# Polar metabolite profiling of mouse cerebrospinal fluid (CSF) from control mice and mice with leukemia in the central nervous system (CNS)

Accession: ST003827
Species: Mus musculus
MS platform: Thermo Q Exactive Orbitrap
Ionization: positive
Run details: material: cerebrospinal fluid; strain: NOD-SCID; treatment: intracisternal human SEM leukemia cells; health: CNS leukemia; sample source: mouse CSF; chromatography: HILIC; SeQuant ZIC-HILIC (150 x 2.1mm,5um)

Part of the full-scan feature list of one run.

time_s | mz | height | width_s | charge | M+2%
638 | 165.087 | 3.1e6 | 13 | - | -
640 | 204.050 | 4.7e6 | 14 | 1 | -
641 | 231.069 | 5.3e6 | 17 | - | -
641 | 233.149 | 4.2e6 | 11 | 1 | -
641 | 142.026 | 3.6e6 | 13 | - | -
643 | 314.107 | 8.9e6 | 19 | 1 | 3
653 | 233.113 | 4.4e6 | 13 | 1 | -
657 | 132.077 | 1.0e7 | 6 | - | -
657 | 165.087 | 8.6e6 | 6 | - | -
657 | 231.097 | 6.5e6 | 6 | - | -
657 | 245.113 | 5.0e6 | 6 | - | -
657 | 203.102 | 4.6e6 | 6 | - | -
657 | 342.138 | 3.4e6 | 6 | - | -
657 | 175.144 | 3.2e6 | 14 | 1 | -
657 | 249.107 | 3.1e6 | 6 | - | -
659 | 363.102 | 4.5e6 | 14 | 1 | -
664 | 203.150 | 1.2e7 | 21 | 1 | -
664 | 340.086 | 3.2e6 | 24 | - | -
665 | 330.102 | 5.0e6 | 14 | 1 | -
667 | 308.097 | 3.3e6 | 16 | 1 | -
672 | 180.086 | 2.7e7 | 65 | 1 | -
672 | 162.076 | 2.5e7 | 67 | 1 | -
672 | 210.060 | 1.8e7 | 11 | 1 | 1
672 | 365.082 | 1.2e7 | 19 | 1 | 3
672 | 314.107 | 8.6e6 | 14 | 1 | 2
672 | 275.039 | 6.6e6 | 17 | 1 | -
672 | 191.066 | 3.8e6 | 14 | - | -
672 | 294.081 | 3.1e6 | 72 | 1 | -
683 | 251.087 | 5.1e6 | 18 | 1 | -
684 | 132.077 | 4.1e6 | 6 | - | -
689 | 206.066 | 9.4e6 | 16 | 1 | -
691 | 229.154 | 8.1e6 | 64 | 1 | -
691 | 139.123 | 5.3e6 | 492 | - | -
692 | 236.076 | 2.2e7 | 13 | 1 | 2
699 | 122.081 | 9.5e7 | 45 | - | -
699 | 132.076 | 1.8e7 | 6 | - | -
699 | 203.102 | 1.0e7 | 6 | - | -
699 | 231.097 | 1.0e7 | 6 | - | -
699 | 165.087 | 9.6e6 | 6 | - | -
699 | 245.112 | 8.2e6 | 6 | - | -
